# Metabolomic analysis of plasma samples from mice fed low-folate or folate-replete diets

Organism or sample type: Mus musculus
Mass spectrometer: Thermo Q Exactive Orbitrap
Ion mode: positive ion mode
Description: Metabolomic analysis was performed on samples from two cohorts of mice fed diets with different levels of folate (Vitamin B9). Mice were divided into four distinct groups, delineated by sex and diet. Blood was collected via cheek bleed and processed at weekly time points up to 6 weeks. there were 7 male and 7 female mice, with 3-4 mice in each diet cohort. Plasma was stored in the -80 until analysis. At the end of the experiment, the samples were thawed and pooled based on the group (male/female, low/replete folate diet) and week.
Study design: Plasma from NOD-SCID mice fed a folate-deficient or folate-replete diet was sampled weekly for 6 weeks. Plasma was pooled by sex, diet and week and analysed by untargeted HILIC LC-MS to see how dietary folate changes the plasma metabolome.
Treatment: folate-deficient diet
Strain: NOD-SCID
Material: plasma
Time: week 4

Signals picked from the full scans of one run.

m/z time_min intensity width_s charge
106.086 8.41 4.3e7 13 1
234.077 8.41 9.9e6 45 1
203.053 8.41 8.2e6 16 1
88.076 8.41 3.6e6 16 1
250.051 8.44 1.9e6 63 -
205.068 8.44 1.3e6 11 -
259.092 8.50 2.4e6 11 1
241.130 8.54 3.1e6 9 1
200.103 8.60 1.5e7 9 1
174.087 8.60 2.4e6 12 1
163.060 8.62 1.0e6 12 -
380.048 8.68 1.2e6 11 1
302.071 8.70 1.3e7 12 1
301.074 8.70 3.2e6 12 -
713.066 8.74 1.3e6 9 -
386.146 8.76 8.8e6 9 1
715.063 8.76 1.2e6 8 -
338.050 8.76 1.2e6 9 -
711.068 8.76 1.1e6 9 1
198.097 8.78 7.3e6 6 1
180.087 8.78 3.5e6 7 1
282.118 8.78 2.6e6 9 1
385.150 8.78 2.3e6 9 -
252.108 8.78 1.8e6 9 -
191.103 8.78 1.5e6 10 -
85.028 8.78 1.2e6 7 -
145.050 8.78 1.1e6 7 -
162.076 8.78 1.1e6 10 -
212.095 8.80 1.4e8 75 1
110.071 8.80 3.1e6 3 -
307.026 8.81 4.8e6 7 1
244.079 8.81 2.4e6 6 -
133.080 8.81 2.3e6 3 -
306.030 8.81 1.4e6 6 -
203.053 8.83 2.3e7 7 1
74.060 8.83 8.4e6 9 1
407.075 8.83 2.2e6 7 1
392.105 8.83 1.9e6 8 1
286.139 8.83 1.2e6 7 -
120.066 8.85 5.7e7 9 1
110.071 8.85 2.1e7 5 1
102.055 8.85 1.5e7 9 1
125.076 8.85 8.1e6 9 -
488.178 8.85 1.6e6 9 -
250.051 8.85 1.6e6 8 -
78.067 8.85 1.6e6 8 -
602.190 8.85 1.1e6 8 -
107.065 8.87 2.0e6 8 -
132.066 8.87 1.8e6 7 -
95.060 8.87 1.2e6 107 -
259.025 8.87 1.1e6 6 -
124.999 8.89 2.0e6 6 -
156.077 8.91 1.9e8 21 1
165.088 8.91 7.5e7 7 -
259.113 8.91 3.4e7 14 -
110.071 8.91 2.6e7 5 1
336.087 8.91 3.4e6 15 1
446.159 8.91 2.8e6 17 -
178.059 8.91 2.8e6 13 -
362.083 8.91 2.4e6 16 -
187.070 8.91 1.2e6 13 -
258.001 8.91 1.2e6 16 -
118.079 8.93 1.8e7 21 -
135.102 8.93 5.9e6 10 -
132.116 8.93 2.9e6 6 -
184.073 8.93 2.5e6 20 -
258.096 8.93 2.3e6 14 -
157.074 8.93 1.8e6 21 -
164.091 8.93 1.7e6 22 -
284.106 8.93 1.1e6 10 -
132.073 8.95 6.0e6 10 -
164.085 8.95 3.2e6 22 -
156.071 8.95 1.2e6 16 -
258.110 8.97 3.8e8 15 -
133.080 8.97 4.2e7 12 1
280.092 8.97 1.5e7 10 1
133.074 8.97 1.1e7 10 1
260.114 8.97 4.3e6 15 1
296.066 8.97 2.5e6 8 -
389.179 8.97 1.5e6 9 -
132.077 8.99 9.4e8 10 1
110.071 8.99 2.1e7 5 -
114.066 8.99 4.2e6 10 -
104.107 8.99 2.4e6 15 -
343.164 8.99 2.3e6 14 -
263.146 8.99 2.2e6 8 -
259.108 8.99 1.3e6 14 -
90.055 9.01 2.9e7 5 1
441.163 9.05 5.6e6 14 1
94.062 9.05 2.8e6 12 -
133.069 9.05 2.0e6 12 -
86.060 9.05 1.7e6 12 -
458.167 9.06 1.7e6 9 1
135.102 9.08 5.8e6 8 -
129.066 9.08 2.5e6 12 -
132.066 9.10 3.0e7 12 -
390.105 9.10 4.0e6 13 -
407.075 9.10 2.5e6 13 1
217.130 9.12 1.2e6 10 -
203.053 9.14 4.6e7 10 1
391.101 9.14 1.7e7 13 1
234.077 9.14 1.1e7 15 1
244.079 9.14 4.3e6 10 1
230.096 9.14 3.3e6 10 1
281.030 9.14 2.3e6 13 -
307.026 9.16 6.6e6 12 1
306.030 9.16 1.6e6 12 -
304.150 9.18 6.9e6 8 1
386.146 9.18 5.9e6 10 1
385.150 9.18 1.4e6 9 -
309.129 9.20 5.6e6 10 1
131.053 9.22 7.3e6 3 -
84.044 9.24 1.5e7 5 -
331.111 9.24 1.3e6 8 -
130.044 9.24 1.2e6 10 -
189.123 9.26 2.5e6 9 1
147.069 9.26 1.3e6 14 -
169.058 9.28 1.9e7 9 1
101.071 9.28 6.8e6 6 -
146.093 9.28 4.4e6 9 1
229.118 9.28 4.1e6 12 1
152.032 9.28 2.8e6 8 -
185.032 9.28 1.4e6 9 -
357.107 9.28 1.0e6 7 -
151.048 9.30 4.4e6 9 -
130.010 9.30 1.2e6 14 -
191.040 9.30 1.2e6 6 -
132.102 9.30 1.0e6 12 -
101.071 9.33 8.1e6 9 1
85.048 9.33 1.0e6 15 -
130.050 9.35 3.1e8 15 1
147.076 9.35 2.7e8 15 1
131.047 9.35 1.4e6 14 -
311.124 9.35 1.2e6 14 -
171.076 9.37 5.8e6 14 -
148.074 9.37 2.2e6 14 -
190.119 9.37 1.4e6 10 -
130.045 9.39 2.0e6 14 -
135.102 9.43 7.0e6 10 -
131.053 9.45 1.3e7 7 -
73.065 9.45 1.1e6 184 -
126.022 9.47 4.1e7 13 1
146.980 9.47 2.3e6 27 1
523.049 9.47 1.0e6 14 -
251.037 9.49 1.3e6 10 -
773.075 9.49 1.2e6 12 1
133.061 9.51 4.8e6 10 1
176.103 9.53 2.4e6 11 1
148.004 9.53 1.1e6 18 -
155.043 9.57 1.2e6 12 -
204.134 9.59 1.3e6 20 -
144.982 9.64 5.7e6 52 -
146.980 9.64 2.4e6 77 -
227.114 9.64 1.4e6 12 -
219.098 9.72 3.5e6 9 1
234.077 9.76 6.9e6 19 1
250.051 9.76 1.7e6 18 -
203.053 9.76 1.2e6 15 -
399.144 9.78 1.3e6 14 1
118.061 9.80 1.3e7 11 1
106.050 9.80 8.4e6 9 1
76.039 9.80 1.4e6 9 -
125.071 9.80 1.3e6 190 -
288.075 9.80 1.1e6 11 -
175.071 9.80 1.0e6 11 -
110.057 9.82 2.1e6 9 -
329.149 9.82 1.2e6 8 -
135.102 9.90 6.3e6 87 -
154.074 9.92 8.6e6 11 -
148.061 9.92 8.1e6 11 1
136.064 9.92 3.0e6 12 -
387.190 9.92 1.0e6 13 -
214.059 9.94 3.4e6 14 1
159.076 9.96 1.4e8 13 1
176.103 9.96 1.1e8 13 1
198.085 9.96 3.1e7 13 1
184.073 9.96 9.2e6 20 1
113.071 9.96 6.4e6 13 1
116.071 9.96 2.1e6 16 1
115.087 9.96 1.9e6 12 -
70.065 9.96 1.5e6 12 -
373.180 9.96 1.5e6 9 1
114.055 9.96 1.5e6 12 -
249.108 9.96 1.3e6 11 -
144.982 9.98 5.2e6 50 -
220.067 9.98 1.4e6 12 -
177.101 9.98 1.1e6 13 -
141.066 9.98 1.0e6 14 -
133.097 9.98 1.0e6 13 -
162.076 10.10 7.6e6 9 1
144.066 10.10 4.0e6 9 1
139.055 10.12 2.8e6 9 -
134.045 10.12 1.1e6 9 -
243.109 10.17 2.0e6 11 1
233.915 10.23 1.1e6 74 -
286.151 10.27 1.3e6 12 -
104.107 10.29 5.4e7 6 1
276.119 10.33 1.7e7 11 1
298.101 10.33 2.2e6 11 1
205.082 10.35 3.9e6 9 1
105.110 10.35 3.7e6 12 -
212.043 10.35 2.9e6 9 -
192.033 10.35 1.8e6 13 -
305.145 10.37 2.9e6 11 1
262.140 10.61 3.0e6 12 1
235.092 10.63 1.6e6 11 -
241.031 10.65 3.6e6 14 1
263.013 10.65 1.3e6 13 -
245.038 10.67 1.4e6 14 -
276.155 10.73 5.4e6 9 1
337.171 11.18 1.9e6 12 -
776.623 11.29 1.1e6 7 -
873.479 11.31 1.3e6 6 -
755.742 11.39 1.0e6 5 -
203.150 11.47 5.7e6 17 1
427.095 11.57 4.9e6 12 1
430.098 11.59 1.3e6 12 -
304.161 11.67 4.7e6 11 1
370.073 11.67 1.3e6 11 -
276.155 11.69 4.1e6 11 1
234.077 12.15 1.8e6 65 -
189.160 12.25 1.9e6 17 1
215.016 12.50 5.5e6 8 1
191.139 12.56 6.5e6 12 1
133.097 12.58 9.5e6 18 1
116.071 12.58 8.0e6 18 1
115.087 12.58 2.0e6 18 -
137.071 12.77 1.2e6 18 -
161.128 12.91 4.1e6 16 1
234.077 12.91 2.0e6 49 -
147.113 13.44 2.0e7 5 -
131.090 13.56 2.1e6 22 1
147.113 13.58 3.8e7 18 1
130.086 13.58 3.0e7 22 1
84.081 13.58 3.0e6 22 -
129.102 13.58 1.3e6 22 1
155.127 13.64 2.9e6 17 -
137.103 13.64 2.2e6 17 -
191.077 13.66 1.3e6 31 -
169.095 13.70 2.1e6 27 -
130.098 14.09 1.2e6 19 1
175.119 14.13 9.8e7 20 1
158.092 14.13 1.7e6 20 1
176.116 14.13 1.4e6 20 -
185.127 14.15 1.3e7 22 -
197.101 14.15 2.1e6 20 1
213.098 16.50 2.4e6 150 -
212.095 16.74 3.1e7 150 -
214.091 17.13 1.4e6 148 -
250.051 17.51 1.6e6 108 -
234.077 17.65 5.8e6 147 1
144.982 17.73 1.3e6 203 -
130.958 17.77 1.5e6 5 -
73.065 17.77 1.0e6 230 -
128.914 17.83 1.2e6 8 -
128.958 17.87 2.9e6 21 -
212.033 17.87 2.1e6 29 -
213.146 17.89 2.6e6 21 1
275.913 17.89 2.5e6 18 -
128.992 17.89 1.7e6 16 -
541.820 17.89 1.6e6 16 -
466.841 17.89 1.4e6 15 -
380.899 17.89 1.4e6 18 -
581.837 17.89 1.4e6 14 -
393.863 17.89 1.1e6 12 -
711.755 17.89 1.1e6 14 -
402.882 17.91 8.7e6 17 1
208.938 17.91 7.3e6 18 -
592.803 17.91 5.5e6 16 1
252.928 17.91 4.5e6 20 -
570.846 17.91 4.0e6 15 1
654.828 17.91 3.2e6 16 1
420.867 17.91 3.1e6 16 -
632.846 17.91 1.8e6 17 -
548.865 17.91 1.7e6 16 -
398.884 17.91 1.6e6 17 -
128.960 17.91 1.4e6 17 -
760.791 17.91 1.2e6 15 -
213.110 17.91 1.2e6 20 -
804.757 17.91 1.1e6 16 -
446.846 17.93 2.5e7 16 1
314.902 17.93 7.4e6 16 -
508.846 17.93 5.4e6 16 -
358.892 17.93 4.5e6 16 -
592.828 17.93 4.3e6 16 1
698.792 17.93 2.4e6 14 1
764.737 17.93 2.2e6 16 1
738.810 17.93 2.0e6 15 1
720.774 17.93 1.8e6 14 -
435.855 17.93 1.7e6 15 -
519.839 17.93 1.5e6 13 -
276.914 17.93 1.5e6 17 -
605.792 17.93 1.5e6 14 -
822.792 17.93 1.4e6 15 -
906.775 17.93 1.3e6 15 1
550.838 17.93 1.2e6 12 -
128.953 17.95 4.2e8 21 1
234.918 17.95 1.0e8 20 1
274.910 17.95 9.8e7 18 -
340.882 17.95 5.3e7 17 1
380.874 17.95 3.3e7 16 1
168.946 17.95 2.9e7 20 1
486.838 17.95 1.5e7 16 -
552.811 17.95 1.3e7 15 1
424.864 17.95 9.6e6 16 -
658.774 17.95 6.1e6 15 1
530.829 17.95 4.5e6 16 1
296.918 17.95 4.5e6 20 1
486.864 17.95 4.2e6 16 -
636.792 17.95 3.6e6 15 1
157.084 17.95 3.3e6 20 -
676.809 17.95 3.1e6 16 1
354.895 17.95 2.7e6 17 -
698.765 17.95 2.0e6 16 1
716.828 17.95 1.7e6 16 -
499.828 17.95 1.7e6 14 -
212.936 17.95 1.6e6 18 -
782.773 17.95 1.4e6 16 -
561.828 17.95 1.3e6 10 -
665.819 17.95 1.2e6 14 -
413.860 17.95 1.1e6 14 -
603.819 17.95 1.1e6 14 -
634.819 17.95 1.1e6 12 -
466.856 17.95 1.0e6 13 -
928.757 17.95 1.0e6 14 -
623.828 17.95 1.0e6 15 -
318.900 17.97 9.7e6 18 -
614.809 17.97 3.8e6 15 1
464.882 17.97 3.8e6 16 1
539.847 17.97 1.2e6 10 -
742.756 17.97 1.1e6 15 -
128.957 17.98 2.4e6 21 -
696.819 17.98 1.0e6 12 -
594.802 17.98 1.0e6 13 -
128.914 18.00 1.4e6 6 -
128.949 18.02 2.8e6 18 -
135.102 18.08 5.9e6 128 -
144.927 18.12 1.1e6 6 -
258.936 18.24 1.7e6 14 -
324.908 18.24 1.2e6 13 -
112.980 18.28 2.1e6 13 -
250.892 18.28 1.5e6 12 -
290.884 18.30 1.3e6 14 -
144.928 18.34 1.3e7 17 1
160.901 18.42 1.1e7 16 1
78.956 18.42 1.3e6 18 -
176.875 18.46 6.3e6 13 1
94.930 18.46 3.0e6 14 -
250.051 18.48 8.4e6 58 -
243.981 18.48 1.2e6 22 1
118.086 19.79 1.0e6 116 -
171.113 19.93 1.2e6 107 1
213.098 19.96 2.9e6 79 -
